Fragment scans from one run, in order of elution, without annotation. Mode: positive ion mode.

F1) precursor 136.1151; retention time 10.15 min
92.0629  8 / 94.0672  6 / 106.0672  17 / 108.0850  6 / 118.0684  7 / 120.0816  60 / 121.0898  100 / 122.0963  27 / 134.0974  7 / 136.1122  36

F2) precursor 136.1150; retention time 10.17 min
91.0506  6 / 106.0666  27 / 107.0705  6 / 115.0565  5 / 118.0708  6 / 120.0814  71 / 121.0895  100 / 122.0906  14 / 134.0982  17 / 136.1127  27

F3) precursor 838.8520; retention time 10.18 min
158.9640  21 / 226.9524  89 / 294.9323  47 / 337.1118  16 / 362.9293  100 / 416.8679  25 / 430.9147  85 / 431.9200  22 / 498.8988  49 / 710.4430  19

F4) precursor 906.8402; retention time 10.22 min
226.9507  100 / 362.9223  30 / 402.3369  18 / 430.9097  50 / 498.9042  21 / 501.9142  17 / 508.9073  17 / 566.8679  17 / 676.7745  17 / 689.8739  17

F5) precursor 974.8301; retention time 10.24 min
134.9963  23 / 226.9526  32 / 330.2462  18 / 362.9160  22 / 430.9151  100 / 498.9026  67 / 634.8778  39 / 635.8398  20 / 702.8356  27 / 851.2734  18

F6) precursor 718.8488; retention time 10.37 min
158.9644  25 / 200.9802  17 / 226.9543  100 / 243.9419  32 / 270.9742  17 / 294.9393  31 / 310.9209  24 / 312.9177  16 / 378.9159  30 / 404.9113  23

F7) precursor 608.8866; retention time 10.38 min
135.0019  13 / 158.9619  8 / 197.9733  8 / 200.9510  100 / 226.9521  14 / 265.9708  9 / 271.9698  8 / 310.9355  8 / 336.9284  18 / 367.8960  10

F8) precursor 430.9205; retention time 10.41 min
90.9869  15 / 135.0014  11 / 158.9631  100 / 162.0558  9 / 226.9489  19 / 227.9561  10 / 228.9575  10 / 311.2919  11 / 375.2390  9 / 429.3200  26

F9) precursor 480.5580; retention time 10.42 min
90.9765  70 / 123.0461  68 / 141.9636  97 / 217.0382  58 / 226.0398  71 / 230.9342  60 / 249.1508  63 / 265.1409  79 / 276.9421  66 / 347.1788  100

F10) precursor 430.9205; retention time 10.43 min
158.9829  100 / 159.9857  10 / 161.8565  7 / 226.9768  38 / 243.1124  14 / 311.3331  10 / 401.2520  13 / 414.3137  12 / 429.0550  11 / 429.3631  30

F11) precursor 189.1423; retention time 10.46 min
94.0785  14 / 106.9213  11 / 134.1140  100 / 135.1186  19 / 145.1047  18 / 147.1110  12 / 149.1396  52 / 174.1340  12 / 176.1685  14 / 187.1522  22

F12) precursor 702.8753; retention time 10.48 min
107.9651  6 / 158.9653  12 / 226.9524  100 / 227.9604  8 / 294.9449  21 / 362.9257  27 / 363.9366  6 / 430.9143  8 / 430.9302  11 / 569.3664  6

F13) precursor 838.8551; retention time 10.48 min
226.9522  80 / 227.9467  16 / 296.8669  18 / 362.9285  100 / 430.9167  87 / 431.9165  15 / 498.9028  20 / 566.8826  18 / 566.9001  14 / 768.6152  15

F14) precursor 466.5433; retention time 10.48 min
156.1380  6 / 158.9646  16 / 188.0327  7 / 226.9551  6 / 242.2855  6 / 278.1077  6 / 330.9842  8 / 360.1454  7 / 378.2778  6 / 466.5374  100

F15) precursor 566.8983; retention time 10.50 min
90.9821  6 / 158.9632  35 / 161.0161  5 / 226.9505  100 / 227.2591  5 / 227.9591  5 / 267.9708  6 / 283.2770  5 / 294.9429  14 / 362.9290  8

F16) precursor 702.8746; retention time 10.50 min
158.9616  12 / 226.9508  100 / 227.9563  7 / 294.9364  16 / 336.9477  6 / 349.0165  6 / 362.9206  17 / 430.9109  12 / 453.8955  6 / 662.3943  6

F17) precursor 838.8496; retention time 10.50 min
158.9622  25 / 201.1215  14 / 218.9234  15 / 226.9529  51 / 294.9384  19 / 362.9198  60 / 363.9317  22 / 430.9133  100 / 498.9065  20 / 566.8917  21

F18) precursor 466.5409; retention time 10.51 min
129.9847  59 / 135.0036  61 / 140.9599  48 / 158.9596  49 / 177.0592  61 / 226.9521  100 / 281.1373  53 / 333.1794  56 / 356.2029  53 / 448.2948  51

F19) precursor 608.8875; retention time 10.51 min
135.0027  10 / 150.1205  11 / 200.9527  100 / 202.9858  13 / 226.9519  46 / 270.9695  27 / 336.9262  12 / 339.0721  13 / 556.8389  10 / 606.4329  12

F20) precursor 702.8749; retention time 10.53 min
158.9659  16 / 216.9332  8 / 226.9502  100 / 227.2529  9 / 227.9525  14 / 294.9380  27 / 298.9083  8 / 362.9246  27 / 420.8823  8 / 438.9012  8

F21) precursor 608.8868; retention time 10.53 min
158.9612  15 / 200.9534  100 / 226.9491  36 / 265.1114  13 / 265.9648  18 / 268.9684  18 / 269.0631  13 / 270.9680  24 / 336.9201  14 / 402.8336  13

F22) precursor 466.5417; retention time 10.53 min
129.9824  57 / 184.0626  59 / 226.9494  100 / 227.9435  65 / 242.2837  59 / 271.1695  47 / 319.2121  54 / 353.2939  64 / 357.1461  67 / 399.1790  52

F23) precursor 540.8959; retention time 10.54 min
129.9892  17 / 131.9936  11 / 167.0670  11 / 200.9514  100 / 226.9511  12 / 256.9605  12 / 270.9750  26 / 298.9117  11 / 337.9404  13 / 383.1442  11

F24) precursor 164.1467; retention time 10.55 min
103.0566  14 / 120.0790  20 / 121.0880  12 / 133.0824  12 / 134.0975  89 / 135.1051  100 / 136.1084  36 / 148.1161  21 / 149.1172  28 / 164.1429  59

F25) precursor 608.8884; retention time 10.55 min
63.9592  8 / 158.9674  14 / 200.9530  100 / 226.9500  13 / 233.1052  9 / 265.9605  12 / 270.9788  12 / 336.9229  9 / 369.2727  8 / 606.3924  9

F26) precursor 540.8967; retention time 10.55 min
129.9873  14 / 135.0014  16 / 158.9642  34 / 159.9652  14 / 200.9544  100 / 230.9196  17 / 265.9620  15 / 270.9892  27 / 314.8830  16 / 337.0714  15

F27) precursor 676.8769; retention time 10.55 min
200.9538  100 / 226.9556  38 / 265.9594  21 / 270.9776  27 / 289.1395  13 / 336.9258  21 / 339.1683  13 / 361.3154  14 / 404.9072  23 / 433.4040  15

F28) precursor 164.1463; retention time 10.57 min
106.0666  23 / 118.0706  12 / 120.0838  47 / 121.0891  14 / 122.0963  14 / 133.0705  14 / 134.0963  71 / 135.1031  100 / 148.1117  55 / 149.1233  20

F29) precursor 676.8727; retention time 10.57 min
140.1472  19 / 158.9728  15 / 200.9524  100 / 226.9491  25 / 265.9677  16 / 270.9804  17 / 336.9286  59 / 466.5497  16 / 474.9569  16 / 674.9355  17

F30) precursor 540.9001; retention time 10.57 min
132.9947  13 / 133.9834  15 / 140.9598  25 / 161.9670  14 / 197.9728  28 / 200.9520  100 / 265.9579  18 / 281.1740  14 / 293.1013  15 / 538.8198  14

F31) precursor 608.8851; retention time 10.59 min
135.0029  22 / 158.9658  30 / 200.0244  13 / 200.9501  100 / 226.9480  28 / 268.9333  13 / 270.9757  20 / 321.8801  12 / 326.1682  14 / 336.9306  23

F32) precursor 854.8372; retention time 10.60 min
158.9615  22 / 200.9590  33 / 226.9500  100 / 288.9753  27 / 294.9415  35 / 338.9500  30 / 379.9082  31 / 446.8896  38 / 515.8801  23 / 683.4966  25

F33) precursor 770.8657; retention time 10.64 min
158.9632  18 / 184.0723  63 / 226.9512  95 / 294.9336  26 / 362.9202  100 / 363.9453  13 / 430.9136  62 / 431.9083  15 / 498.8755  16 / 498.9105  18

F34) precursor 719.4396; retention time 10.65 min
158.9671  24 / 174.9331  17 / 200.9513  26 / 216.9256  23 / 226.9503  100 / 362.9343  24 / 378.9139  41 / 379.9226  26 / 430.9061  19 / 625.8615  21

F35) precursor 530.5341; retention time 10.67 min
140.1449  88 / 200.9442  90 / 226.9450  88 / 257.0737  88 / 298.9098  100 / 329.2654  100 / 432.2735  88 / 455.3053  88 / 464.1939  95 / 528.3852  97

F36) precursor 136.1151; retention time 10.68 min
92.0491  5 / 94.0644  12 / 106.0651  21 / 107.0690  7 / 118.0630  8 / 120.0800  44 / 121.0889  100 / 122.0899  7 / 134.0948  16 / 136.1113  21

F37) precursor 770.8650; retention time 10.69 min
158.9614  11 / 184.0735  65 / 226.9494  100 / 227.9464  11 / 294.9370  39 / 362.9238  28 / 430.9101  47 / 437.1995  10 / 634.8896  13 / 768.5687  11

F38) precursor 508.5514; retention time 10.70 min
123.0409  87 / 158.9634  87 / 200.9465  87 / 278.1869  89 / 301.2061  75 / 366.9023  79 / 371.1765  75 / 372.1741  76 / 449.2324  100 / 506.2971  90

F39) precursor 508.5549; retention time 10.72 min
107.9699  78 / 113.1360  80 / 134.9960  80 / 163.9427  77 / 174.9513  100 / 176.0534  91 / 218.9232  97 / 264.1809  78 / 288.9138  75 / 389.1723  80

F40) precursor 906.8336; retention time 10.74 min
226.9500  39 / 362.9248  25 / 364.9234  31 / 430.9104  100 / 432.9191  26 / 498.8953  84 / 566.8852  24 / 634.8715  20 / 759.7656  22 / 872.6515  18

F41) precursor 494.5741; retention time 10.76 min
172.1073  44 / 179.1010  42 / 226.9662  79 / 242.2922  54 / 244.0776  40 / 270.3171  40 / 314.0447  44 / 381.3029  44 / 471.1681  40 / 492.5518  100

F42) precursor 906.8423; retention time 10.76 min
133.9577  13 / 158.9650  24 / 226.9496  29 / 227.9588  14 / 362.9227  54 / 430.9136  88 / 431.9319  23 / 498.9040  100 / 499.9196  14 / 566.8798  25

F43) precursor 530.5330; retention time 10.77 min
90.9771  14 / 200.9469  22 / 226.9470  46 / 242.9192  16 / 258.9160  15 / 270.9821  27 / 328.1302  15 / 384.3519  15 / 486.9931  14 / 530.5267  100

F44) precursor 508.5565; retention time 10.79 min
90.9755  72 / 140.9529  76 / 257.2737  100 / 263.1292  69 / 301.1806  80 / 303.2149  62 / 305.1656  62 / 338.9149  86 / 420.8626  73 / 443.2991  69

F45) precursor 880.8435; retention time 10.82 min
226.9534  49 / 265.9618  52 / 430.9038  33 / 498.9025  43 / 540.9232  42 / 542.8975  32 / 608.8828  100 / 634.8796  34 / 723.8458  37 / 747.8840  30

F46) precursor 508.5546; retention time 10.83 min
111.1155  67 / 222.1041  79 / 226.9533  100 / 238.9471  82 / 240.9169  72 / 256.2672  79 / 285.2900  91 / 333.0810  67 / 443.3066  69 / 478.2890  69

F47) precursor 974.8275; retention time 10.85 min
200.9469  31 / 226.9531  76 / 404.9984  28 / 430.9114  100 / 494.5705  37 / 495.5634  44 / 498.9042  80 / 566.8912  85 / 635.8776  31 / 702.8665  29

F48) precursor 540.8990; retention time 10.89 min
135.0054  13 / 136.0005  14 / 200.9513  100 / 201.9543  13 / 226.9504  20 / 227.9534  12 / 265.9630  30 / 270.9813  18 / 271.9825  14 / 336.9244  25

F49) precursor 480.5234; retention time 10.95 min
151.0736  9 / 162.9441  10 / 213.9681  10 / 216.9214  9 / 226.9509  10 / 228.2389  10 / 228.2750  16 / 298.9232  10 / 371.1645  9 / 480.5200  100

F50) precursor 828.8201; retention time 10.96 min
164.1403  16 / 200.9528  17 / 226.9525  100 / 227.9555  17 / 350.9388  17 / 352.8920  21 / 378.9035  22 / 420.8858  43 / 438.4985  17 / 556.8586  16

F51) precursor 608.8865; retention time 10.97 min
135.0056  27 / 158.9656  22 / 200.9512  100 / 201.9483  17 / 226.9515  38 / 249.1615  14 / 265.9627  32 / 270.9800  25 / 283.2651  15 / 336.9251  27

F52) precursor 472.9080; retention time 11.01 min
135.0039  24 / 158.9651  12 / 199.0028  11 / 200.9534  100 / 327.3004  12 / 360.3181  13 / 373.1770  13 / 405.2120  14 / 471.3164  15 / 471.3500  18

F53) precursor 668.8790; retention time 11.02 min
158.9609  49 / 226.9533  100 / 270.9712  21 / 294.9343  23 / 319.0148  23 / 326.9134  21 / 362.9476  19 / 369.2008  19 / 430.9054  37 / 464.8385  19

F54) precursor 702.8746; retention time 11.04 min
158.9630  11 / 226.9518  100 / 227.9587  8 / 228.9617  5 / 296.3449  5 / 362.9266  25 / 430.9165  9 / 431.9118  7 / 476.8909  5 / 635.4626  6

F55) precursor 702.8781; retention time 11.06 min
158.9633  8 / 226.9509  100 / 227.9604  8 / 228.9505  8 / 294.9377  15 / 362.9233  18 / 363.9264  10 / 430.9160  13 / 431.9146  5 / 573.1469  5

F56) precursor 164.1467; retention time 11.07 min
120.0826  38 / 121.0879  17 / 123.0679  15 / 134.0963  64 / 135.1040  100 / 136.1118  20 / 147.0958  17 / 148.1139  28 / 149.1201  26 / 153.0854  17

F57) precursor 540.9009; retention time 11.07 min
135.0041  30 / 158.9611  17 / 174.9468  17 / 197.9715  23 / 200.9518  100 / 227.0278  15 / 265.9599  30 / 270.9718  29 / 271.0023  17 / 434.8785  15

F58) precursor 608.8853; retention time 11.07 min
129.9922  16 / 158.9654  28 / 200.9516  100 / 202.9555  16 / 226.9501  21 / 227.9524  21 / 270.9800  40 / 283.2566  20 / 336.9308  30 / 430.8868  16

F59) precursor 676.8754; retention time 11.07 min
158.9630  32 / 182.1532  22 / 200.9503  68 / 265.9604  29 / 270.9764  36 / 294.9472  20 / 336.9238  100 / 337.9380  29 / 404.9183  71 / 472.8976  74

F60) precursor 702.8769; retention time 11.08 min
158.9623  26 / 199.0698  5 / 200.9584  5 / 226.9522  100 / 227.9515  7 / 228.9559  9 / 294.9382  24 / 299.0057  5 / 362.9265  28 / 430.9173  16

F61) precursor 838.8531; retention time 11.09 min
158.9633  12 / 226.9499  54 / 362.9250  71 / 364.9292  11 / 430.9177  100 / 496.9189  8 / 498.9055  22 / 566.8774  8 / 634.8727  9 / 635.0305  8

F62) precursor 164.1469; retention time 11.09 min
107.0751  10 / 119.0678  19 / 120.0813  9 / 134.0970  69 / 135.1047  100 / 136.1082  27 / 146.0958  10 / 148.1085  20 / 149.1201  9 / 164.1457  30

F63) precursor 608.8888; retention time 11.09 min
129.9859  16 / 140.9626  15 / 158.9621  27 / 200.9515  100 / 226.9503  31 / 233.0718  15 / 265.9636  21 / 270.9750  25 / 336.9288  23 / 378.9266  16

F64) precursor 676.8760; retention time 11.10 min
158.9628  14 / 200.9544  100 / 226.9523  46 / 243.9484  14 / 265.9614  21 / 270.9781  21 / 336.9305  34 / 337.3163  16 / 401.9447  15 / 404.9175  14

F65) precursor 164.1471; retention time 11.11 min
107.0753  11 / 120.0838  27 / 121.0881  20 / 134.0988  42 / 135.1055  100 / 136.1030  21 / 147.0996  11 / 148.1153  28 / 149.1191  30 / 164.1434  22

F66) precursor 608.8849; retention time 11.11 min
135.0023  21 / 158.9701  25 / 200.9551  100 / 226.9539  33 / 265.9673  27 / 270.9752  24 / 336.9359  24 / 390.8092  21 / 404.7488  20 / 404.9250  19

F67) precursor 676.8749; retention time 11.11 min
158.9596  32 / 200.9547  75 / 226.9540  74 / 270.9905  32 / 336.9302  100 / 337.9178  23 / 401.9357  26 / 404.9202  47 / 472.9039  27 / 540.8978  40

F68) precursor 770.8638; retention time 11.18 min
158.9620  16 / 184.0713  19 / 226.9510  100 / 294.9368  21 / 362.9275  59 / 363.9307  10 / 430.9096  51 / 431.9089  9 / 498.8914  8 / 566.8914  10

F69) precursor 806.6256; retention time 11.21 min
158.9684  31 / 200.9530  18 / 226.9501  18 / 265.9634  27 / 294.9372  24 / 362.9312  42 / 464.8759  19 / 634.8683  20 / 702.8644  23 / 806.6159  100

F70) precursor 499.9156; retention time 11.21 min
90.9747  10 / 149.0284  10 / 158.9649  100 / 181.0840  10 / 226.9536  97 / 271.3216  9 / 298.9441  10 / 366.9072  12 / 467.2914  9 / 497.5789  28

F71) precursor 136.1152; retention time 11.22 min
92.0572  6 / 93.0611  6 / 105.0691  7 / 106.0669  17 / 120.0818  53 / 121.0893  100 / 122.0918  27 / 123.0995  5 / 134.0994  22 / 136.1131  35

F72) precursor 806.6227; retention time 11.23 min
135.0065  16 / 135.0527  17 / 158.9659  26 / 226.9527  73 / 294.9281  22 / 301.2091  19 / 362.9392  31 / 570.8888  17 / 796.9869  17 / 806.6108  100

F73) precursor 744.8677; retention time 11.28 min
158.9634  29 / 200.9521  70 / 226.9478  97 / 294.9302  30 / 336.9236  100 / 404.9105  35 / 430.9058  20 / 455.1724  22 / 495.5872  19 / 498.8890  19

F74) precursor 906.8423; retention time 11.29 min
158.9633  24 / 226.9513  83 / 294.9412  39 / 362.9236  86 / 391.9048  17 / 430.9135  100 / 431.9066  34 / 498.9014  62 / 566.8796  64 / 634.8582  21

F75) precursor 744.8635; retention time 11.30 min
158.9582  28 / 226.9507  80 / 336.9243  100 / 362.9170  22 / 381.2923  20 / 404.9184  35 / 469.9195  25 / 472.9014  57 / 474.9420  22 / 542.9120  21

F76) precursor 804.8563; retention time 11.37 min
158.9651  27 / 193.1920  18 / 200.9557  28 / 226.9518  100 / 362.9309  26 / 431.9057  23 / 498.9020  32 / 566.8684  19 / 634.8688  31 / 728.8243  20

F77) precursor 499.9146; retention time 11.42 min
90.9764  20 / 158.9632  100 / 158.9908  8 / 159.9655  14 / 226.9494  84 / 230.9220  9 / 243.2964  8 / 341.1428  8 / 497.5620  9 / 497.8187  7

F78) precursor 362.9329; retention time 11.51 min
158.9639  100 / 161.0999  20 / 167.0932  21 / 183.0574  22 / 200.9527  19 / 226.9523  48 / 228.9559  19 / 241.0706  25 / 242.0528  19 / 243.0570  19

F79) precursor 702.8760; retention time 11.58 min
158.9651  10 / 226.9507  100 / 294.9373  16 / 317.9191  5 / 362.9256  27 / 365.2362  4 / 430.9209  9 / 651.8538  4

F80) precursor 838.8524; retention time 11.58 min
158.9635  17 / 226.9517  65 / 294.9355  15 / 362.9242  77 / 430.9131  100 / 431.9214  13 / 498.9016  24 / 553.8209  12 / 566.8802  14 / 636.8400  12

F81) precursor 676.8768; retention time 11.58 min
158.9594  14 / 200.9524  100 / 226.9531  54 / 265.9661  21 / 270.9789  24 / 271.9786  18 / 307.9736  17 / 336.9278  18 / 381.9335  14 / 404.9117  18

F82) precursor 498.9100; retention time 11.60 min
90.9796  9 / 158.9645  100 / 217.1231  9 / 226.9520  94 / 227.9523  10 / 230.9290  11 / 248.9435  9 / 269.1287  11 / 495.5645  22 / 496.5714  40

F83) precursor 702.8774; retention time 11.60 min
158.9651  18 / 226.9520  100 / 227.9516  5 / 294.9366  9 / 362.9264  25 / 363.0151  5 / 363.9198  4 / 430.9141  23 / 498.8982  6 / 566.8947  4

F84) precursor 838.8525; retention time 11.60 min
158.9643  10 / 226.9519  71 / 294.9362  10 / 362.9271  45 / 363.9418  11 / 430.9147  100 / 431.9146  13 / 498.8981  25 / 499.8968  9 / 566.8911  11

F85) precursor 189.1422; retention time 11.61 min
120.0838  14 / 121.0804  14 / 134.0971  100 / 135.0992  15 / 149.1199  25 / 150.1229  17 / 161.1095  16 / 174.1078  31 / 174.1156  13 / 174.1232  16

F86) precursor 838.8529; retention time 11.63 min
132.9895  9 / 158.9643  13 / 226.9478  61 / 227.9516  9 / 294.9396  24 / 362.9260  86 / 430.9131  100 / 498.8954  26 / 499.8997  11 / 566.8814  12

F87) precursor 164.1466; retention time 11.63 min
118.0701  11 / 119.0669  18 / 120.0812  16 / 121.0891  10 / 134.0973  69 / 135.1041  100 / 136.1086  24 / 137.1201  9 / 148.1128  27 / 149.1212  28

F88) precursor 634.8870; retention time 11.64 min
158.9650  23 / 226.9507  100 / 227.9547  10 / 294.9398  5 / 362.9271  8 / 430.9062  4

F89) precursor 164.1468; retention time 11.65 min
94.0805  12 / 110.0589  14 / 117.0738  14 / 120.0846  36 / 121.0899  33 / 134.0986  100 / 135.1035  91 / 148.1153  31 / 149.1202  58 / 162.1268  12

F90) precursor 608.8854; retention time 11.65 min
90.9794  14 / 129.9857  15 / 200.9525  100 / 209.0762  15 / 226.9531  71 / 265.9601  38 / 268.9363  28 / 270.9828  35 / 336.9287  44 / 518.7628  14

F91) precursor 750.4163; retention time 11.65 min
129.9872  18 / 201.9552  13 / 226.9520  28 / 270.9753  18 / 709.3733  100 / 710.3719  67 / 711.3658  25 / 711.5399  12 / 712.3840  29 / 713.3991  15

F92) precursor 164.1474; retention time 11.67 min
93.0620  8 / 115.0583  6 / 120.0620  7 / 120.0803  27 / 121.0913  6 / 133.0774  7 / 134.0975  35 / 135.1051  100 / 148.1090  18 / 149.1229  20

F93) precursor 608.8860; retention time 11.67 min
107.9705  18 / 132.9871  24 / 158.9568  46 / 200.9520  100 / 224.0692  18 / 226.9513  40 / 227.9548  41 / 276.9253  18 / 304.9567  18 / 336.9213  36

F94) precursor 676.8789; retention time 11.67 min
158.9648  28 / 200.9523  100 / 226.9507  60 / 265.9651  24 / 270.9723  33 / 325.1135  18 / 336.9303  59 / 359.2142  19 / 378.9162  24 / 499.5785  19

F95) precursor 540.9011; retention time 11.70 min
129.9894  14 / 200.9522  100 / 226.9501  24 / 239.1718  14 / 261.1149  12 / 268.9369  12 / 293.1864  14 / 320.8571  14 / 337.0593  17 / 343.2182  14

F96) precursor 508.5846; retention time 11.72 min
158.9652  13 / 193.0124  13 / 198.9578  11 / 200.9644  13 / 235.1031  17 / 321.1796  11 / 334.8686  12 / 442.2285  15 / 505.3444  12 / 508.5782  100

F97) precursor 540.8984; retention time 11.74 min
129.9882  37 / 135.0059  67 / 146.9801  16 / 179.9796  19 / 200.9536  100 / 222.9810  17 / 226.9473  16 / 265.9669  19 / 270.9808  18 / 538.5922  27

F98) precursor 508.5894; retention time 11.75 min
135.0065  14 / 153.0469  11 / 242.9364  12 / 252.9704  11 / 286.3109  17 / 370.8851  12 / 371.1661  11 / 478.8401  11 / 506.3111  13 / 508.5823  100

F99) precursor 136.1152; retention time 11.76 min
91.0594  8 / 93.0756  9 / 106.0654  20 / 107.0770  8 / 118.0686  10 / 120.0812  86 / 121.0890  100 / 122.0931  12 / 134.0976  38 / 136.1152  20

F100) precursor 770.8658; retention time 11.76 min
158.9619  11 / 184.0754  16 / 226.9513  100 / 227.9589  8 / 294.9415  21 / 362.9261  61 / 363.9270  7 / 430.9128  37 / 431.9419  8 / 702.9209  8

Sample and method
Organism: Acropora yongei
Acquired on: maXis
Study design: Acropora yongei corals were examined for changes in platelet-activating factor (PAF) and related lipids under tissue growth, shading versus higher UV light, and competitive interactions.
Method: C18 UPLC, positive ESI, maXis Q-TOF
Material: coral tissue extract
Extract: 70% methanol
Project: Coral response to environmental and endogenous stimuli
